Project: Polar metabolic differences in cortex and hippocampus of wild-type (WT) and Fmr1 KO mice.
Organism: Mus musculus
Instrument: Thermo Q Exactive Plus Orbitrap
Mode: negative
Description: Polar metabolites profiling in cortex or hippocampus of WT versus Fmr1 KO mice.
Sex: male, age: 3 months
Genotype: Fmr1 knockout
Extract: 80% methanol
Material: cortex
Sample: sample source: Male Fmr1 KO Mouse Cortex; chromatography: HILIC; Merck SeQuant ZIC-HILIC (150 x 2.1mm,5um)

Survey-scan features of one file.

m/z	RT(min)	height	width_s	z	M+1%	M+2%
88.039	0.18	1.7e5	10	-	-	-
134.035	0.23	1.2e5	13	-	-	-
131.035	0.23	1.1e5	6	-	-	-
150.066	0.33	8.8e4	10	-	-	-
128.034	0.40	2.2e5	22	-	-	-
105.045	0.40	1.5e5	7	-	-	-
166.061	0.40	3.2e4	22	-	-	-
91.029	0.42	2.7e5	4	-	-	-
121.040	0.42	1.8e5	4	-	-	-
124.050	0.42	9.8e4	7	-	-	-
213.089	0.42	6.7e4	12	-	-	-
161.082	0.42	5.8e4	9	-	-	-
158.046	0.42	4.5e4	16	-	-	-
174.078	0.42	3.7e4	9	-	-	-
174.066	0.42	3.4e4	7	-	-	-
214.073	0.42	3.1e4	20	-	-	-
145.051	0.45	3.5e5	18	-	-	-
120.056	0.45	2.4e5	19	-	-	-
131.035	0.45	2.3e5	7	-	-	-
130.040	0.45	2.3e5	18	-	-	-
90.008	0.45	2.1e5	18	-	-	-
134.035	0.45	2.1e5	18	-	-	-
171.067	0.45	2.1e5	18	-	-	-
121.051	0.45	2.1e5	18	-	-	-
157.051	0.45	2.0e5	18	-	-	-
118.040	0.45	1.8e5	19	-	-	-
136.051	0.45	1.8e5	9	-	-	-
133.051	0.45	1.7e5	19	-	-	-
147.067	0.45	1.6e5	7	-	-	-
186.078	0.45	1.3e5	18	-	-	-
122.035	0.45	1.2e5	16	-	-	-
146.071	0.45	1.1e5	16	-	-	-
175.062	0.45	1.1e5	7	-	-	-
144.056	0.45	1.0e5	16	-	-	-
198.078	0.45	1.0e5	10	-	-	-
138.066	0.45	8.4e4	22	-	-	-
146.035	0.45	7.3e4	7	-	-	-
149.046	0.45	7.2e4	18	-	-	-
177.077	0.45	7.2e4	18	-	-	-
202.073	0.45	7.0e4	7	-	-	-
108.055	0.45	7.0e4	7	-	-	-
187.062	0.45	6.9e4	9	-	-	-
210.078	0.45	6.4e4	10	-	-	-
95.024	0.45	6.1e4	23	-	-	-
96.055	0.45	6.0e4	22	-	-	-
184.062	0.45	5.8e4	16	-	-	-
160.051	0.45	5.7e4	18	-	-	-
119.024	0.45	5.1e4	18	-	-	-
216.089	0.45	4.9e4	16	-	-	-
119.060	0.45	4.9e4	18	-	-	-
156.056	0.45	4.8e4	9	-	-	-
164.046	0.45	4.8e4	6	-	-	-
191.093	0.45	4.7e4	9	-	-	-
116.024	0.45	4.7e4	16	-	-	-
183.067	0.45	4.7e4	10	-	-	-
225.089	0.45	4.6e4	16	-	-	-
212.094	0.45	4.5e4	10	-	-	-
135.055	0.45	4.3e4	12	-	-	-
135.067	0.45	4.3e4	7	-	-	-
165.077	0.45	4.0e4	19	-	-	-
158.071	0.45	3.9e4	9	-	-	-
196.062	0.45	3.8e4	6	-	-	-
162.078	0.45	3.6e4	20	-	-	-
139.050	0.45	3.2e4	12	-	-	-
188.093	0.45	3.1e4	18	-	-	-
203.093	0.45	3.1e4	9	-	-	-
159.030	0.45	3.1e4	6	-	-	-
211.073	0.45	3.0e4	10	-	-	-
239.105	0.45	2.9e4	3	-	-	-
124.050	0.55	9.9e4	9	-	-	-
150.030	0.55	4.3e4	9	-	-	-
113.034	0.55	3.4e4	42	-	-	-
151.039	0.57	3.0e4	7	-	-	-
121.028	0.60	2.4e5	18	-	-	-
152.046	0.60	3.8e4	10	-	-	-
164.082	0.60	3.7e4	22	-	-	-
228.089	0.60	3.3e4	4	-	-	-
91.029	0.62	2.2e5	16	-	-	-
90.008	0.62	1.9e5	12	-	-	-
131.035	0.62	1.6e5	6	-	-	-
121.040	0.62	1.5e5	19	-	-	-
150.066	0.62	1.3e5	26	-	-	-
134.071	0.62	5.5e4	19	-	-	-
156.056	0.62	5.0e4	4	-	-	-
89.013	0.62	3.1e4	6	-	-	-
88.039	0.72	2.1e5	60	-	-	-
107.035	0.77	3.3e5	6	-	-	-
183.067	0.79	3.1e4	9	-	-	-
132.056	0.81	2.5e5	9	1	12	-
91.029	0.81	1.5e5	6	-	-	-
121.040	0.91	1.3e5	15	-	-	-
132.056	0.94	2.7e5	4	-	-	-
128.034	0.94	1.7e5	25	-	-	-
121.028	0.96	2.5e5	18	-	-	-
158.071	0.99	3.2e4	9	-	-	-
132.056	1.01	3.4e5	4	-	-	-
131.035	1.01	1.6e5	9	-	-	-
147.067	1.01	7.6e4	12	-	-	-
175.062	1.01	7.3e4	10	-	-	-
146.035	1.01	5.6e4	12	-	-	-
